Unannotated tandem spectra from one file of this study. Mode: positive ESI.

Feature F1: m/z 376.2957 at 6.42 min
strong (>30%): 357.2547 358.1597 359.2196
medium (5-30%): 203.0854 244.2097 245.2018 260.2779 261.2085 263.1748 285.1317 314.3042 330.1314 332.3525 339.2214 340.2546 345.3094 360.2914 367.4439

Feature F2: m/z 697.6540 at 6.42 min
strong (>30%): 360.4282 525.1647 525.9366 527.1329 528.2778 638.6484 644.3124 653.4257 654.3638 676.9872 677.7243 678.3711 679.3779 680.4348 681.3593 682.7012 685.9399 686.6373

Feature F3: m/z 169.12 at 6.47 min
strong (>30%): 120.1128 122.0899 150.0823 151.1637 152.1749
medium (5-30%): 95.0159 121.1357 124.1635
weak (<5%): 96.1123 111.1119 113.1486 125.0712 127.0986 133.9936 139.1748 140.1081 142.1548 146.0812

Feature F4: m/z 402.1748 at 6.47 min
strong (>30%): 383.2735 384.2914 385.2483 393.0234
medium (5-30%): 180.1048 271.1930 286.1569 288.2757 301.2406 312.2731 342.2540 343.2767 357.2753 358.0908 366.2648 392.1643 393.8750 395.3198

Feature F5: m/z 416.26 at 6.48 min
strong (>30%): 397.2247 398.2127
medium (5-30%): 254.2052 284.2724 300.2366 301.2361 302.2203 303.3017 326.2473 327.2070 355.3897 370.1669 371.2466 372.1456 379.2574 380.2583 381.2113 399.2070

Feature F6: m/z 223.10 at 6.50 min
strong (>30%): 176.1280 177.0758 204.0616 205.0961
medium (5-30%): 163.1608 166.1401 178.1466 179.1768 194.2248 206.1179
weak (<5%): 150.0902 175.0531 181.2235 182.2030 187.2175 192.0415 195.2373 207.1626

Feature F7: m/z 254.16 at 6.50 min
strong (>30%): 194.1133 195.1589 237.1278
medium (5-30%): 165.0136 196.1254 235.1297 236.0960
weak (<5%): 166.1508 191.2351 207.1591 208.1086 209.1511 211.2429 212.2660 213.1819 218.2263 225.2432 238.1412

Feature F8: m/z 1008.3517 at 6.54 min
strong (>30%): 324.9498 762.3894 846.6218 965.4204 988.3608 989.4144 990.4796
medium (5-30%): 763.2729 773.0068 787.8595 843.3383 844.3988 851.2328 860.4708 918.9280 973.5374 991.2523 998.1731

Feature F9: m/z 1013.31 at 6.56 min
strong (>30%): 671.2984 689.2731 833.2906 851.3188 953.3527
medium (5-30%): 347.2841 509.2802 527.3317 629.2815 672.3727 690.3075 791.3523 834.3760 852.4119 893.2852 954.4301 995.2462
weak (<5%): 894.3743

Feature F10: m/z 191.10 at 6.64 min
strong (>30%): 172.1621 173.1396
medium (5-30%): 113.0841 123.1060 129.1715 130.1718 144.1553 146.1938 147.1254 150.0484 155.1837 174.0314 182.1018
weak (<5%): 85.1183 126.1075 134.0385 145.0558 175.1750

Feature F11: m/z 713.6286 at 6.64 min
strong (>30%): 694.2887 695.3569
medium (5-30%): 429.2328 527.2177 550.2191 565.2180 592.2896 597.3260 623.0619 652.2911 655.3000 668.3726 669.3572 670.4856 676.4625 682.0748 696.3510 703.3655

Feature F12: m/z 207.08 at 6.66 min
strong (>30%): 122.1144 189.1073
medium (5-30%): 105.0896 123.1558 165.9807 184.0236 188.0768 190.2135
weak (<5%): 135.1720 136.0978 147.0395 160.0946 176.2054 178.0477 179.1904 185.8732 186.8372 195.1791

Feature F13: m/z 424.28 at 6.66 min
strong (>30%): 180.1280 237.2391 266.2941 365.1580 405.2213 406.2027 407.2218 414.4720
medium (5-30%): 244.2473 265.1644 282.1555 310.2426 339.2778 363.0606 374.0952 378.2532 379.2868 387.2477

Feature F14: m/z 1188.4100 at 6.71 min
strong (>30%): 966.6654 1127.2673 1165.6887 1168.4634 1169.4287 1170.7112 1171.5488 1186.8301
medium (5-30%): 783.4380 865.3579 935.0067 1013.4086 1017.2754 1026.4880 1130.0431 1147.3582 1151.3054 1164.7402

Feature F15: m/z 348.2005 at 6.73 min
strong (>30%): 185.1793 232.1273 329.1859 330.2471
medium (5-30%): 203.1329 256.8576 258.3149 259.1998 273.1274 287.1569 289.1677 301.1786 302.2209 303.3038 311.2701 312.2617 331.3192 338.3964

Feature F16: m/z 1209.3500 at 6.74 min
strong (>30%): 688.4370 705.2468 899.5601 994.3586 1092.1240 1117.9456 1130.6926 1164.4323 1176.4424 1186.1359 1187.4924 1189.4844 1190.5051 1191.5094 1192.6338 1193.4573 1198.9180 1207.7076

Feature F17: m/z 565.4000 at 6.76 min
strong (>30%): 546.2596 547.2988
medium (5-30%): 401.3698 402.2988 407.0961 418.2940 433.1828 434.3940 444.2086 445.2114 449.2725 450.4578 474.3447 520.2733 528.1845 548.4232 555.3433 556.0552

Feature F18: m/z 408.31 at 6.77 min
strong (>30%): 180.0787 250.1945 266.2310 294.2072 362.3851 389.2170 390.2581 399.0621
medium (5-30%): 162.0240 221.1902 228.2451 249.1480 304.2195 324.2478 372.3546 391.2997 398.2295 399.8965

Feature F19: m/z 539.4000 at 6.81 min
strong (>30%): 481.5474 520.3335 521.3295 529.0893
medium (5-30%): 376.2801 407.3922 415.8714 418.1899 423.3277 424.2634 425.1953 439.4626 480.6988 494.2979 501.8316 502.5779 522.4097 529.9459

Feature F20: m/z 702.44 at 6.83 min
strong (>30%): 642.3902 657.3218 683.3781 684.3933
medium (5-30%): 527.3536 539.3474 540.4531 581.2636 582.2993 586.2888 609.3973 641.2855 658.4102 665.2686 666.3683 685.4758 692.1044 692.9836

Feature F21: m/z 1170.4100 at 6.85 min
strong (>30%): 815.6616 1139.1591 1150.8958 1151.7971 1152.9062
medium (5-30%): 486.8896 622.4668 1007.5038 1041.3745 1056.5651 1092.4259 1111.9249 1120.0830 1123.2996 1125.0304 1140.5557 1148.1542 1154.9880

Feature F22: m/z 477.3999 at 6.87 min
strong (>30%): 305.1776 365.1916 387.1793 458.3238 459.3085 460.3086 467.6896 468.5519
medium (5-30%): 226.1671 278.2462 329.3155 347.3000 388.2696 405.2129 416.3770 417.4351 434.2842 441.3523

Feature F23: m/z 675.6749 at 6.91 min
strong (>30%): 656.3680 657.3668 658.3472
medium (5-30%): 467.2285 468.1949 491.3251 512.2995 513.2867 527.3669 543.3070 554.2731 612.4358 615.2272 630.3852 631.3796 638.4786 639.4280 665.9796

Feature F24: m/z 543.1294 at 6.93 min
strong (>30%): 365.0936 526.2748 527.3888
medium (5-30%): 366.1500 382.1525 421.2484 431.2410 439.4389 455.2026 484.7230 500.3466 524.2071 528.3511 535.0378 536.0795 537.0221
weak (<5%): 374.0927 509.1865

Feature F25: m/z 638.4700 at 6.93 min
strong (>30%): 527.1984 619.3992 620.3628 621.3032
medium (5-30%): 365.2154 412.1075 414.3643 456.2562 475.3488 523.1935 524.4581 528.3649 534.3393 593.3967 594.4143 602.2804 628.3044 629.0806

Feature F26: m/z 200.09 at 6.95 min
strong (>30%): 127.0758 136.0792 154.1609 181.1499 182.1446
medium (5-30%): 102.1352 147.1014 155.1461 156.1339 159.0712 164.1920 165.1735 172.1805
weak (<5%): 119.1591 138.1406 157.0502 158.0100 171.1263

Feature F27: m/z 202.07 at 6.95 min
strong (>30%): 142.1758
medium (5-30%): 82.0917 83.0805 110.1304 112.0786 120.1101 156.1866 183.0875 184.1207 185.2182
weak (<5%): 74.1041 109.0436 113.1387 143.1441 159.0950 166.1830 173.1971 181.0330

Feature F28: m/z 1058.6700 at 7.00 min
strong (>30%): 463.3020 594.4613 707.5603 814.5165 815.5125 945.6311 1040.4688
medium (5-30%): 391.4666 481.3025 708.6439 742.5934 743.6384 832.5288 946.6906 986.6498 1030.7372 1031.8191 1041.7820

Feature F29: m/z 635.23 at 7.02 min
strong (>30%): 616.3126
medium (5-30%): 447.2777 472.3824 473.2487 500.3244 514.1820 515.3129 519.3768 532.3285 533.4771 575.2724 590.3568 591.2809 598.2704 617.3198 618.2908 625.0993 625.8702

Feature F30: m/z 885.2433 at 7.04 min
strong (>30%): 645.3767 646.4825 787.3667 869.2795 870.3788
medium (5-30%): 543.3685 544.1824 545.3383 706.3369 740.4112 788.4866 798.4443 813.3041 843.3206 855.1654 856.5067 867.1871 868.2577

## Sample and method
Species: Bacillus
Instrument: LTQ FT
Study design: Bacterial colonies of many Bacillus and Pseudomonas strains were analysed by nanoDESI MS/MS to build a molecular network of their metabolites. The design compares strains across two genera without treatments.
Method: nanoDESI LTQ FT
Material: bacterial colony
Dataset: MS/MS networking guided analysis of molecule and gene cluster families - Figure 1
